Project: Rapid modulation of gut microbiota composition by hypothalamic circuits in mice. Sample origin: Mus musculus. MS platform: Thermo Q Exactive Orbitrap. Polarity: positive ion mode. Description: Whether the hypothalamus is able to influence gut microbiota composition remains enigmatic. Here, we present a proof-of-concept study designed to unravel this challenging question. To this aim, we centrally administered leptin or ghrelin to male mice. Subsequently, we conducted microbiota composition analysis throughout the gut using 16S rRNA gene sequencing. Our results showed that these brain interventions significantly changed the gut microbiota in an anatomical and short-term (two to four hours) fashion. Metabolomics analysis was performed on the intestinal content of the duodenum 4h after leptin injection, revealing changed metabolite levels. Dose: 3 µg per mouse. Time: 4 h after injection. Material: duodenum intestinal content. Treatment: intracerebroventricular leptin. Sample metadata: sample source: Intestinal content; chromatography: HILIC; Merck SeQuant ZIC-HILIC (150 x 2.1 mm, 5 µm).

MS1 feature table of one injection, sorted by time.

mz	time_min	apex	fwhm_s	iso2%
435.1905	2.34	7.7e5	13	-
340.2302	2.34	6.6e5	13	-
277.0849	2.34	3.8e5	17	-
282.1194	2.34	2.0e5	16	-
83.0812	2.34	1.9e5	30	-
189.1233	2.34	1.6e5	13	-
443.2311	2.34	1.3e5	13	-
126.0913	2.34	1.1e5	13	-
182.9851	2.34	9.5e4	88	-
269.1492	2.34	6.2e4	39	-
314.1706	2.34	5.6e4	13	-
199.1076	2.34	5.3e4	40	-
246.0970	2.34	5.0e4	16	-
95.0634	2.34	4.7e4	23	-
427.2548	2.40	1.8e6	13	-
836.5429	2.40	8.4e5	16	-
357.2128	2.40	7.8e5	26	-
415.2547	2.40	3.2e5	16	-
358.1970	2.40	3.1e5	20	-
445.2652	2.40	2.9e5	13	-
484.2762	2.40	2.7e5	13	-
392.1913	2.40	2.7e5	13	-
162.0760	2.40	2.2e5	10	-
468.2814	2.40	2.1e5	13	-
366.1755	2.40	1.6e5	13	-
374.1628	2.40	1.4e5	16	-
429.2340	2.40	1.2e5	23	-
394.1963	2.40	1.2e5	13	-
448.2534	2.40	8.2e4	23	-
337.2727	2.40	7.3e4	29	-
514.3228	2.40	6.7e4	30	-
390.3208	2.40	5.7e4	20	-
264.1437	2.40	5.4e4	23	-
181.1223	2.40	4.5e4	13	-
175.1077	2.40	4.0e4	16	-
274.1105	2.40	3.6e4	23	-
182.0812	2.40	3.4e4	20	-
399.2598	2.45	1.2e6	13	-
359.1920	2.45	1.1e6	13	-
258.1446	2.45	7.3e5	16	-
371.2285	2.45	6.4e5	23	-
405.1684	2.45	4.4e5	10	-
376.2187	2.45	3.8e5	13	-
486.2922	2.45	2.2e5	13	-
180.0879	2.45	2.0e5	10	-
418.2255	2.45	2.0e5	13	-
583.2907	2.45	1.8e5	23	-
544.3132	2.45	1.5e5	29	-
480.2774	2.45	1.5e5	56	-
388.1530	2.45	1.4e5	13	-
812.5426	2.45	1.4e5	13	-
287.1598	2.45	1.1e5	20	-
450.2693	2.45	1.0e5	16	-
383.2285	2.45	8.0e4	23	-
453.2161	2.45	7.4e4	16	-
81.0428	2.45	7.0e4	29	-
564.3582	2.45	6.9e4	26	-
242.1385	2.45	5.6e4	20	-
466.1990	2.45	4.7e4	16	-
123.0854	2.51	7.3e5	10	-
256.1289	2.51	6.7e5	16	-
72.0809	2.51	5.7e5	13	-
161.0920	2.51	2.4e5	16	-
185.0920	2.51	2.1e5	16	-
482.3295	2.51	2.0e5	26	-
362.1375	2.51	1.7e5	13	-
557.3615	2.51	1.1e5	20	-
199.1805	2.51	3.5e4	144	-
91.0583	2.51	3.1e4	26	-
529.2941	2.56	8.6e5	16	-
484.3128	2.56	3.6e5	16	-
147.0764	2.56	3.0e5	10	-
346.1430	2.56	1.4e5	16	-
232.1292	2.56	1.3e5	16	-
434.2380	2.56	1.2e5	13	-
223.1692	2.56	7.9e4	20	-
626.3890	2.56	6.8e4	13	-
573.3564	2.56	4.8e4	13	-
132.0767	2.56	4.4e4	43	-
272.1602	2.62	4.5e5	29	-
321.1111	2.62	4.4e5	13	-
420.2451	2.62	3.0e5	13	-
146.0270	2.62	3.0e5	33	-
788.5433	2.62	3.0e5	20	-
769.4814	2.62	2.9e5	13	-
524.3441	2.62	2.8e5	16	-
303.1547	2.62	2.6e5	13	-
375.1691	2.62	2.3e5	20	-
202.1073	2.62	2.0e5	26	-
790.5583	2.62	1.9e5	20	-
226.1436	2.62	1.7e5	16	-
284.1602	2.62	1.6e5	16	-
431.2497	2.62	1.5e5	16	-
318.1656	2.62	1.4e5	13	-
348.1473	2.62	1.3e5	16	-
344.1813	2.62	1.2e5	13	-
315.1369	2.62	1.1e5	16	-
505.2321	2.62	1.1e5	26	-
742.5371	2.62	8.8e4	16	-
417.1801	2.62	7.4e4	10	-
512.2682	2.62	7.4e4	13	-
770.5687	2.62	6.6e4	26	-
106.0523	2.62	6.0e4	33	-
443.2497	2.62	4.8e4	29	-
326.2071	2.62	3.7e4	13	-
68.0496	2.62	3.6e4	62	-
189.0869	2.67	1.6e6	13	-
276.1010	2.67	6.3e5	13	-
512.3077	2.67	5.5e5	13	-
118.0685	2.67	3.9e5	16	-
411.2599	2.67	3.6e5	13	-
114.0550	2.67	2.9e5	13	-
442.2655	2.67	2.5e5	16	-
83.0804	2.67	2.4e5	98	-
300.1915	2.67	2.4e5	23	-
292.1210	2.67	2.1e5	10	-
397.2441	2.67	1.8e5	23	-
263.0845	2.67	1.6e5	10	-
666.3846	2.67	1.1e5	13	-
139.0501	2.67	1.1e5	23	-
628.4042	2.67	1.1e5	29	-
425.2753	2.67	1.0e5	20	-
401.2390	2.67	9.5e4	39	-
348.1837	2.67	8.7e4	20	-
494.3110	2.67	7.6e4	13	-
540.5350	2.67	6.5e4	20	-
142.0863	2.67	5.4e4	33	-
95.0564	2.67	5.0e4	125	-
474.2550	2.67	4.9e4	26	-
534.3096	2.67	3.1e4	13	-
367.1529	2.72	3.9e5	16	-
513.2980	2.72	3.2e5	26	-
438.2694	2.72	2.5e5	16	-
282.0826	2.72	1.6e5	23	-
448.3054	2.72	1.6e5	16	-
430.2945	2.72	1.3e5	10	-
294.0825	2.72	1.2e5	13	-
191.1178	2.72	6.4e4	20	-
416.2134	2.78	1.1e6	13	-
130.0499	2.78	1.1e6	16	-
433.2411	2.78	3.8e5	20	-
81.0472	2.78	1.3e5	88	-
171.0762	2.78	1.0e5	23	-
184.0603	2.83	1.2e6	16	-
294.2059	2.83	8.7e5	13	-
408.2926	2.83	8.4e5	13	-
659.3391	2.83	8.0e5	13	-
102.0913	2.83	7.7e5	174	-
228.0863	2.83	3.8e5	13	-
201.1233	2.83	3.3e5	16	-
627.3679	2.83	2.9e5	20	-
316.1863	2.83	2.8e5	20	-
245.0951	2.83	2.6e5	16	-
718.5378	2.83	2.0e5	20	-
498.3240	2.83	1.8e5	20	-
346.1965	2.83	1.7e5	23	-
175.1072	2.83	1.7e5	13	-
350.1705	2.83	1.6e5	13	-
388.2072	2.83	1.3e5	23	-
415.2180	2.83	1.3e5	13	-
746.5686	2.83	1.2e5	26	-
380.1921	2.83	1.0e5	16	-
403.1991	2.83	8.3e4	16	-
166.0498	2.83	7.6e4	16	-
273.1441	2.83	7.3e4	26	-
308.2214	2.83	7.2e4	13	-
494.2563	2.83	6.9e4	26	-
176.1134	2.83	4.7e4	92	-
166.0974	2.83	4.0e4	49	-
502.2687	2.83	3.7e4	16	-
151.0614	2.89	1.8e6	42	-
163.0578	2.89	1.7e6	10	-
290.1164	2.89	1.6e6	13	-
482.2935	2.89	1.5e6	20	-
347.1378	2.89	1.1e6	13	-
100.0756	2.89	1.1e6	26	-
661.3550	2.89	1.1e6	13	-
74.0965	2.89	1.0e6	98	-
327.1004	2.89	1.0e6	13	-
114.0372	2.89	6.6e5	13	-
510.3283	2.89	5.9e5	23	-
116.0528	2.89	5.6e5	13	-
163.0555	2.89	4.6e5	16	-
428.2497	2.89	3.8e5	16	-
122.0270	2.89	3.5e5	16	-
203.1025	2.89	3.3e5	16	-
67.0418	2.89	3.3e5	65	-
326.1341	2.89	3.2e5	10	-
165.0620	2.89	3.2e5	10	-
203.0845	2.89	3.1e5	10	-
431.2319	2.89	2.9e5	13	-
99.0262	2.89	2.0e5	13	-
528.3167	2.89	1.6e5	23	-
199.1075	2.89	1.5e5	13	-
157.0971	2.89	9.7e4	39	-
167.0645	2.89	8.9e4	13	-
148.0417	2.89	8.9e4	16	-
229.1180	2.89	8.0e4	16	-
70.0652	2.89	7.8e4	33	-
285.0897	2.89	7.4e4	23	-
468.2808	2.89	6.5e4	13	-
130.0610	2.89	6.4e4	16	-
555.3487	2.89	4.9e4	16	-
154.0975	2.89	3.6e4	23	-
500.2486	2.94	1.4e6	13	-
162.0640	2.94	6.7e5	16	-
675.3340	2.94	5.3e5	16	-
162.0695	2.94	2.3e5	13	-
162.1158	2.94	1.4e5	13	-
83.0689	2.94	5.6e4	49	-
109.0716	2.94	5.2e4	151	-
97.0760	2.94	3.8e4	88	-
181.1335	2.94	3.7e4	29	-
233.1130	3.00	7.2e5	13	-
272.1601	3.00	7.2e5	16	-
210.1486	3.00	5.0e5	16	-
406.1703	3.00	4.2e5	13	-
343.1970	3.00	4.0e5	26	-
215.1025	3.00	3.8e5	13	-
120.0654	3.00	2.7e5	16	-
371.1920	3.00	2.7e5	16	-
263.0694	3.00	1.7e5	13	-
108.0807	3.00	1.1e5	23	-
147.0762	3.00	9.7e4	16	-
569.3654	3.00	9.7e4	16	-
504.2781	3.00	7.9e4	13	-
73.0841	3.00	3.8e4	124	-
102.0913	3.05	7.8e5	39	-
83.0627	3.05	7.4e5	39	-
286.1759	3.05	2.5e5	26	-
375.1293	3.05	2.4e5	20	-
260.1239	3.05	1.4e5	16	-
106.0523	3.05	7.8e4	46	-
448.2172	3.05	6.5e4	29	-
209.1382	3.05	4.1e4	33	-
704.5216	3.05	3.9e4	16	-
360.3618	3.11	9.2e5	10	-
137.0457	3.11	7.6e5	16	-
60.0447	3.11	3.8e5	33	-
283.1032	3.11	3.6e5	10	-
520.2750	3.11	1.8e5	16	-
311.1960	3.11	1.1e5	16	-
208.0968	3.11	4.9e4	46	-
222.1487	3.11	4.0e4	148	-
76.0736	3.16	1.1e6	13	-
83.0628	3.16	9.8e5	13	-
290.2842	3.16	7.9e5	13	-
83.0633	3.16	7.4e5	13	-
84.0574	3.16	6.6e5	36	-
91.0510	3.16	3.4e5	10	-
83.0400	3.16	2.8e5	16	-
83.0645	3.16	2.2e5	26	-
330.2995	3.16	1.2e5	16	-
91.0497	3.16	1.2e5	13	-
537.2988	3.16	7.1e4	16	-
153.1023	3.16	7.0e4	36	-
170.0961	3.16	6.8e4	42	-
372.3104	3.16	6.8e4	170	-
81.0647	3.16	3.8e4	26	-
112.0868	3.16	3.6e4	20	-
496.2719	3.21	1.2e6	26	-
375.1869	3.21	7.1e5	16	-
496.3090	3.21	4.4e5	13	-
83.0814	3.21	1.9e5	13	-
288.1552	3.21	1.8e5	13	-
699.3558	3.21	1.3e5	33	-
616.3293	3.21	9.1e4	13	-
429.2527	3.21	9.1e4	13	-
91.0583	3.21	4.1e4	26	-
180.1018	3.21	3.3e4	62	-
514.2831	3.27	1.8e6	23	-
130.1590	3.27	1.5e6	144	-
298.3465	3.27	4.5e5	10	-
304.1498	3.27	4.1e5	23	-
371.2285	3.27	3.9e5	16	-
303.1700	3.27	1.8e5	13	-
286.1394	3.27	8.6e4	23	-
510.3434	3.27	7.4e4	13	-
267.1716	3.27	5.3e4	160	-
377.3240	3.27	4.6e4	167	-
478.2619	3.27	4.4e4	23	-
239.1486	3.27	4.2e4	101	-
167.0813	3.27	3.4e4	20	-
100.0756	3.32	1.0e6	13	-
72.0808	3.32	7.0e5	101	-
103.0632	3.32	4.4e5	13	-
574.3156	3.32	3.1e5	13	-
527.3690	3.32	1.6e5	16	-
152.0706	3.32	1.5e5	20	-
111.0917	3.32	6.2e4	151	-
252.1591	3.32	5.7e4	13	-
502.4974	3.32	3.4e4	69	-
515.3147	3.37	1.6e6	16	-
529.2939	3.37	4.3e5	13	-
560.3365	3.37	3.4e5	13	-
201.0868	3.37	3.0e5	13	-
480.2775	3.37	2.4e5	16	-
165.1385	3.37	7.3e4	13	-
159.1240	3.37	7.1e4	85	-
212.1391	3.37	6.2e4	42	-
766.5362	3.37	5.5e4	23	-
738.5060	3.37	5.1e4	26	-
226.1647	3.37	4.0e4	72	-
97.0396	3.37	3.4e4	30	-
170.1174	3.43	1.1e6	20	-
224.0835	3.43	7.9e5	13	-
320.1271	3.43	7.4e5	13	-
698.3536	3.43	3.4e5	33	-
498.2896	3.43	2.9e5	20	-
714.5061	3.43	2.6e5	23	-
210.1487	3.43	1.9e5	16	-
742.5377	3.43	1.7e5	26	19
442.3677	3.43	1.4e5	16	-
428.3517	3.43	1.3e5	13	-
118.0685	3.43	1.0e5	16	-
401.2025	3.43	8.6e4	16	-
396.3106	3.43	8.4e4	16	-
130.0611	3.43	3.4e4	43	-
368.3520	3.49	1.7e6	13	-
240.0356	3.49	9.9e5	17	10
283.1034	3.49	9.0e5	13	-
190.0709	3.49	6.4e5	13	-
370.3677	3.49	4.6e5	13	-
486.2331	3.49	3.5e5	13	-
357.2128	3.49	3.4e5	16	-
130.0499	3.49	3.2e5	20	-
397.2440	3.49	2.3e5	16	-
227.1024	3.49	8.4e4	43	-
256.2995	3.49	8.1e4	13	-
386.3625	3.49	7.7e4	20	-
427.2548	3.49	6.3e4	23	-
158.1175	3.49	3.7e4	69	-
152.0584	3.49	3.5e4	59	-
116.1070	3.49	3.1e4	72	-
84.0807	3.54	1.3e6	79	-
100.0756	3.54	1.1e6	13	-
104.0528	3.54	5.2e5	13	-
83.0577	3.54	5.2e5	17	-
60.0447	3.54	3.8e5	36	-
340.3206	3.54	3.3e5	10	-
148.0603	3.54	2.9e5	13	-
176.0375	3.54	2.6e5	17	-
320.2944	3.54	1.8e5	17	-
395.1668	3.54	1.8e5	17	-
134.0269	3.54	1.4e5	20	-
716.5211	3.54	1.4e5	23	-
364.1863	3.54	1.3e5	13	-
413.2389	3.54	1.3e5	20	-
232.1807	3.54	1.2e5	17	-
272.1236	3.54	1.2e5	13	-
302.1707	3.54	1.1e5	23	-
126.0661	3.54	1.1e5	20	-
373.2079	3.54	1.0e5	20	-
656.3967	3.54	9.9e4	20	-
447.2272	3.54	9.4e4	36	-
240.1591	3.54	8.4e4	10	-
244.1289	3.54	6.9e4	17	-
162.1277	3.54	6.6e4	20	-
298.1759	3.54	5.1e4	13	-
169.0971	3.54	4.0e4	56	-
356.3154	3.54	3.5e4	20	-
132.0655	3.54	3.1e4	56	-
180.1382	3.59	5.6e5	17	-
328.2478	3.59	2.6e5	10	-
240.1227	3.59	2.0e5	17	-
256.2633	3.59	1.7e5	13	-
486.2919	3.59	1.5e5	17	-
367.2376	3.59	1.4e5	13	-
272.1126	3.59	1.1e5	13	-
81.0421	3.59	8.5e4	20	-
276.1010	3.59	4.5e4	26	-
257.1493	3.59	3.9e4	17	-
95.0630	3.59	3.8e4	43	-
482.2932	3.65	7.9e5	49	4
454.2657	3.65	5.2e5	17	-
718.5377	3.65	3.7e5	36	12
358.3311	3.65	3.6e5	20	-
140.0706	3.65	3.5e5	17	-
343.1973	3.65	2.8e5	13	-
393.1513	3.65	2.1e5	13	-
331.1608	3.65	2.0e5	20	-
330.2999	3.65	1.2e5	20	-
350.1375	3.65	9.7e4	13	-
240.1955	3.65	7.9e4	17	-
148.0476	3.65	7.5e4	20	-
414.2335	3.65	7.3e4	20	-
759.4349	3.65	7.0e4	13	-
305.0796	3.65	7.0e4	13	-
399.2236	3.65	6.3e4	17	-
329.1818	3.65	6.2e4	13	-
684.3385	3.65	5.5e4	26	-
108.0808	3.65	5.4e4	17	-
348.1873	3.65	5.0e4	13	-
147.9837	3.65	4.9e4	66	-
414.3726	3.71	1.8e6	13	-
428.3884	3.71	1.7e6	13	-
149.0460	3.71	1.3e6	17	4
152.0497	3.71	1.2e6	17	-
125.0961	3.71	1.1e6	17	-
257.1129	3.71	7.7e5	13	-
